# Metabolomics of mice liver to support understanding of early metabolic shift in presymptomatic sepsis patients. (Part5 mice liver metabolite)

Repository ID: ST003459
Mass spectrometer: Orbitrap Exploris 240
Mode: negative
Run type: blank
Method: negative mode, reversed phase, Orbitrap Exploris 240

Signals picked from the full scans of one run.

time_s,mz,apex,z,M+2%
736,147.939,3.8e4,-,-
736,538.800,3.6e4,-,-
736,355.849,2.6e4,-,-
737,346.864,4.2e4,-,-
737,178.904,3.3e4,-,-
737,128.871,3.1e4,-,-
737,215.861,2.7e4,-,-
738,309.857,5.2e4,-,-
738,349.903,4.2e4,-,-
738,417.849,4.0e4,-,-
738,246.908,3.1e4,-,-
739,462.878,7.8e4,-,-
739,544.819,3.4e4,-,-
739,556.720,2.5e4,-,-
739,234.932,2.4e4,-,-
739,747.691,4.5e4,-,-
739,157.863,3.8e4,-,-
739,134.988,3.4e4,-,-
739,284.878,3.1e4,-,-
739,690.750,2.9e4,-,-
740,250.884,3.8e4,-,-
740,193.840,3.5e4,-,-
740,624.707,3.4e4,-,-
740,340.203,3.3e4,-,-
740,557.813,2.8e4,-,-
740,174.961,2.7e4,-,-
741,278.890,4.4e4,-,-
741,619.766,4.1e4,-,-
741,181.907,3.9e4,-,-
741,119.033,3.7e4,-,-
741,679.704,3.2e4,-,-
741,344.864,3.1e4,-,-
741,343.893,2.7e4,-,-
741,219.869,2.3e4,-,-
741,297.925,3.6e4,-,-
741,221.842,2.8e4,-,-
741,227.887,2.5e4,-,-
742,598.854,4.5e4,-,-
742,778.711,4.1e4,-,-
742,468.816,3.1e4,-,-
742,166.994,2.8e4,-,-
743,209.919,4.1e4,-,-
743,517.779,3.0e4,-,-
743,199.887,2.6e4,-,-
743,159.947,4.3e4,-,-
743,306.924,3.9e4,-,-
743,100.953,3.7e4,-,-
743,260.902,3.7e4,-,-
743,101.981,3.0e4,-,-
744,426.829,3.4e4,-,-
744,321.872,2.5e4,-,-
745,228.897,4.3e4,-,-
745,464.164,4.1e4,-,-
745,203.074,3.6e4,-,-
745,154.974,3.0e4,-,-
745,191.946,3.0e4,-,-
745,186.853,2.7e4,-,-
745,523.813,2.6e4,-,-
746,406.862,1.0e5,-,-
746,561.865,6.8e4,-,-
746,597.790,6.4e4,-,-
746,527.808,5.8e4,-,-
746,418.846,5.6e4,-,-
746,550.799,4.7e4,-,-
746,482.811,4.2e4,-,-
746,280.869,4.1e4,-,-
746,669.749,3.9e4,-,-
746,414.851,3.8e4,-,-
746,178.904,3.5e4,-,-
746,367.877,3.5e4,-,-
746,199.851,3.5e4,-,-
746,385.164,3.2e4,-,-
746,115.957,2.6e4,-,-
747,201.866,4.2e4,-,-
747,312.836,4.0e4,-,-
747,162.934,3.9e4,-,-
747,305.870,3.9e4,-,-
747,225.799,3.9e4,-,-
747,136.892,3.2e4,-,-
747,229.862,3.1e4,-,-
747,86.947,2.6e4,-,-
747,248.922,2.6e4,-,-
747,184.890,3.8e4,-,-
747,306.908,3.0e4,-,-
747,324.908,2.9e4,-,-
747,129.933,2.7e4,-,-
747,320.834,2.6e4,-,-
747,148.939,2.4e4,-,-
748,202.929,3.8e4,-,-
748,624.755,3.7e4,-,-
748,678.796,3.4e4,-,-
748,259.872,3.3e4,-,-
748,325.906,3.1e4,-,-
748,553.876,3.0e4,-,-
748,173.876,3.0e4,-,-
748,594.838,3.0e4,-,-
748,355.849,2.9e4,-,-
748,541.824,2.9e4,-,-
748,167.924,2.8e4,-,-
748,117.000,2.6e4,-,-
749,102.934,8.3e4,-,-
749,667.703,3.8e4,-,-
749,218.952,3.7e4,-,-
749,665.777,3.4e4,-,-
749,244.884,4.8e4,-,-
749,483.791,3.2e4,-,-
749,101.981,3.0e4,-,-
749,128.871,2.6e4,-,-
750,290.890,3.9e4,-,-
750,186.114,3.1e4,-,-
750,433.872,2.7e4,-,-
751,175.961,5.6e4,-,-
751,147.942,2.8e4,-,-
751,538.826,2.7e4,-,-
751,525.771,3.8e4,-,-
751,318.798,3.4e4,-,-
751,624.707,3.1e4,-,-
751,657.717,2.6e4,-,-
752,276.896,3.9e4,-,-
752,464.803,3.2e4,-,-
752,130.984,3.1e4,-,-
752,392.893,2.8e4,-,-
753,610.810,2.9e4,-,-
753,466.796,2.7e4,-,-
753,199.887,4.4e4,-,-
753,324.835,4.2e4,-,-
753,257.920,3.7e4,-,-
753,790.696,2.5e4,-,-
753,348.839,2.4e4,-,-
753,579.811,2.3e4,-,-
754,669.750,3.9e4,-,-
754,231.871,3.5e4,-,-
754,236.920,3.1e4,-,-
754,432.182,2.3e4,-,-
755,142.929,4.4e4,-,-
755,744.784,3.3e4,-,-
755,143.914,3.1e4,-,-
755,156.895,3.1e4,-,-
755,191.946,3.1e4,-,-
755,306.924,2.6e4,-,-
755,136.892,2.6e4,-,-
755,280.869,2.3e4,-,-
755,171.947,4.0e4,-,-
755,186.934,3.9e4,-,-
755,187.889,3.7e4,-,-
755,195.855,3.0e4,-,-
755,284.878,2.5e4,-,-
756,75.009,3.4e4,-,-
756,617.767,3.1e4,-,-
756,130.940,3.1e4,-,-
756,237.959,2.8e4,-,-
757,793.691,4.2e4,-,-
757,319.890,4.1e4,-,-
757,155.897,3.6e4,-,-
757,450.842,3.0e4,-,-
757,398.887,2.6e4,-,-
757,378.845,2.2e4,-,-
757,417.849,3.3e4,-,-
757,320.834,2.7e4,-,-
757,178.949,2.4e4,-,-
757,722.793,2.2e4,-,-
758,624.755,4.7e4,-,-
758,288.936,4.7e4,-,-
758,325.906,3.8e4,-,-
758,187.098,3.5e4,-,-
758,585.819,3.2e4,-,-
758,474.781,3.2e4,-,-
758,159.878,2.6e4,-,-
758,261.881,2.5e4,-,-
759,160.893,4.3e4,-,-
759,544.818,4.0e4,-,-
759,159.887,3.1e4,-,-
759,117.000,2.7e4,-,-
759,174.961,2.5e4,-,-
759,175.961,5.2e4,-,-
759,489.826,4.5e4,-,-
759,224.909,3.8e4,-,-
759,166.994,3.6e4,-,-
759,147.939,2.7e4,-,-
759,432.181,2.5e4,-,-
759,324.846,2.4e4,-,-
760,728.811,2.8e4,-,-
760,483.792,2.4e4,-,-
760,199.887,4.1e4,-,-
760,324.908,2.8e4,-,-
760,437.814,2.5e4,-,-
761,219.950,8.6e4,-,-
761,328.891,3.8e4,-,-
761,308.864,3.8e4,-,-
761,790.696,3.4e4,-,-
761,644.850,2.9e4,-,-
761,404.955,2.6e4,-,-
762,518.831,4.2e4,-,-
762,290.890,4.1e4,-,-
762,210.867,4.0e4,-,-
762,84.991,3.4e4,-,-
762,348.839,2.9e4,-,-
762,306.924,3.6e4,-,-
762,778.710,3.4e4,-,-
762,611.717,3.1e4,-,-
763,367.877,3.7e4,-,-
763,292.883,3.2e4,-,-
763,191.946,2.8e4,-,-
763,388.889,2.7e4,-,-
764,667.704,2.9e4,-,-
764,260.902,3.6e4,-,-
764,482.811,2.9e4,-,-
764,234.932,2.6e4,-,-
765,466.795,2.9e4,-,-
766,165.894,4.5e4,-,-
766,225.799,3.9e4,-,-
766,182.902,3.7e4,-,-
766,397.138,3.6e4,-,-
766,330.899,3.4e4,-,-
766,178.904,2.6e4,-,-
766,246.908,2.5e4,-,-
766,172.894,3.9e4,-,-
766,553.876,2.5e4,-,-
766,539.826,2.3e4,-,-
767,101.981,4.4e4,-,-
767,238.859,4.4e4,-,-
767,464.880,3.6e4,-,-
767,597.790,3.5e4,-,-
767,594.838,3.4e4,-,-
767,228.897,3.2e4,-,-
767,435.865,2.3e4,-,-
768,462.878,6.4e4,-,-
768,130.940,3.0e4,-,-
768,100.953,3.0e4,-,-
768,398.887,2.9e4,-,-
768,641.776,2.5e4,-,-
768,304.914,5.0e4,-,-
768,294.880,4.4e4,-,-
768,611.717,3.4e4,-,-
768,221.842,3.0e4,-,-
768,327.906,2.8e4,-,-
768,248.922,2.4e4,-,-
768,330.827,2.3e4,-,-
769,468.816,3.8e4,-,-
769,233.890,3.8e4,-,-
769,541.824,3.4e4,-,-
769,189.940,3.0e4,-,-
770,344.864,3.4e4,-,-
770,591.762,3.1e4,-,-
770,147.939,2.9e4,-,-
770,324.846,2.7e4,-,-
770,672.780,4.8e4,-,-
770,744.784,3.2e4,-,-
770,657.717,3.0e4,-,-
770,251.853,2.5e4,-,-
770,522.776,2.3e4,-,-
771,292.883,4.6e4,-,-
771,184.890,3.9e4,-,-
771,426.829,3.7e4,-,-
771,417.849,3.1e4,-,-
771,482.811,2.9e4,-,-
771,333.864,2.7e4,-,-
772,464.803,3.9e4,-,-
772,147.942,3.4e4,-,-
772,407.879,2.7e4,-,-
772,606.787,2.6e4,-,-
772,493.819,2.6e4,-,-
772,209.928,2.3e4,-,-
772,556.720,3.7e4,-,-
772,579.812,3.5e4,-,-
772,130.984,3.2e4,-,-
772,114.949,3.2e4,-,-
772,450.842,3.2e4,-,-
772,414.851,3.2e4,-,-
773,209.919,4.7e4,-,-
773,186.934,3.7e4,-,-
773,340.203,3.2e4,-,-
773,306.860,2.6e4,-,-
774,325.907,3.3e4,-,-
774,474.781,2.8e4,-,-
774,228.897,2.7e4,-,-
774,557.815,3.6e4,-,-
774,335.881,2.4e4,-,-
775,398.886,3.4e4,-,-
775,178.904,3.4e4,-,-
775,517.779,3.2e4,-,-
775,221.842,3.1e4,-,-
775,728.810,3.0e4,-,-
775,539.825,2.5e4,-,-
776,199.851,3.8e4,-,-
776,437.814,3.5e4,-,-
776,157.863,3.2e4,-,-
776,679.705,3.0e4,-,-
776,202.929,3.0e4,-,-
776,75.009,2.6e4,-,-
776,318.798,3.7e4,-,-
776,432.182,2.9e4,-,-
776,84.991,2.5e4,-,-
777,151.884,5.5e4,-,-
777,206.855,4.4e4,-,-
777,168.836,3.9e4,-,-
777,598.854,3.9e4,-,-
777,343.893,2.6e4,-,-
778,256.867,4.3e4,-,-
778,452.923,4.1e4,-,-
778,522.777,3.5e4,-,-
778,120.908,3.1e4,-,-
778,167.924,2.7e4,-,-
778,748.724,2.6e4,-,-
778,306.925,2.5e4,-,-
778,288.936,3.9e4,-,-
778,191.946,2.8e4,-,-
778,583.810,2.6e4,-,-
778,191.937,2.4e4,-,-
779,464.879,3.6e4,-,-
779,215.862,2.5e4,-,-
780,175.961,6.3e4,-,-
780,738.767,5.1e4,-,-
780,203.074,2.6e4,-,-
780,336.879,2.2e4,-,-
781,456.132,7.9e4,-,-
781,477.141,3.9e4,-,-
781,474.781,3.2e4,-,-
781,541.824,3.1e4,-,-
781,293.178,2.9e4,-,-
781,324.908,2.8e4,-,-
781,403.849,2.7e4,-,-
782,276.896,4.0e4,-,-
782,487.170,3.8e4,-,-
782,147.942,3.2e4,-,-
782,186.853,2.7e4,-,-
782,602.765,2.3e4,-,-
782,474.193,9.2e4,-,-
782,346.864,4.5e4,-,-
782,218.952,3.8e4,-,-
782,216.870,3.6e4,-,-
782,193.839,3.6e4,-,-
782,248.922,3.3e4,-,-
782,159.887,2.8e4,-,-
783,342.825,4.0e4,-,-
783,141.936,3.6e4,-,-
783,778.711,3.2e4,-,-
783,678.797,3.2e4,-,-
783,455.786,2.9e4,-,-
783,199.887,2.7e4,-,-
783,178.961,2.6e4,-,-
783,605.756,2.6e4,-,-
783,319.890,2.5e4,-,-
783,306.908,2.3e4,-,-
784,101.981,3.9e4,-,-
784,75.009,3.7e4,-,-
784,100.953,3.0e4,-,-
784,525.771,2.9e4,-,-
784,553.876,2.9e4,-,-
784,340.203,2.8e4,-,-
784,136.872,4.7e4,-,-
785,462.878,7.3e4,-,-
785,278.890,4.0e4,-,-
785,114.949,3.3e4,-,-
785,202.929,3.1e4,-,-
785,388.889,2.4e4,-,-
785,507.876,3.7e4,-,-
785,176.949,3.4e4,-,-
785,597.790,3.2e4,-,-
785,191.946,3.1e4,-,-
785,594.838,3.1e4,-,-
786,86.947,9.0e4,-,-
786,165.894,7.1e4,-,-
786,174.952,5.6e4,-,-
786,397.138,5.0e4,-,-
786,131.944,4.6e4,-,-
786,426.829,4.1e4,-,-
786,131.935,3.8e4,-,-
786,369.877,3.7e4,-,-
786,669.750,3.6e4,-,-
786,167.923,3.4e4,-,-
786,236.920,3.3e4,-,-
786,147.935,3.3e4,-,-
786,328.891,3.2e4,-,-
786,130.940,3.2e4,-,-
786,187.097,2.9e4,-,-
787,463.889,3.9e4,-,-
787,209.919,3.7e4,-,-
787,468.817,3.6e4,-,-
787,290.890,3.5e4,-,-
787,477.778,3.4e4,-,-
787,450.842,3.2e4,-,-
787,330.899,2.6e4,-,-
787,497.813,2.3e4,-,-
787,190.924,3.1e4,-,-
787,147.942,2.7e4,-,-
787,512.830,2.6e4,-,-
787,481.792,2.2e4,-,-
788,203.074,5.4e4,-,-
788,302.874,4.1e4,-,-
788,218.868,3.7e4,-,-
788,414.851,3.2e4,-,-
788,507.800,3.0e4,-,-
788,215.861,2.8e4,-,-
788,526.809,2.4e4,-,-
789,210.867,4.7e4,-,-
789,206.855,3.6e4,-,-
789,403.849,3.2e4,-,-
789,728.811,3.1e4,-,-
789,538.801,2.9e4,-,-
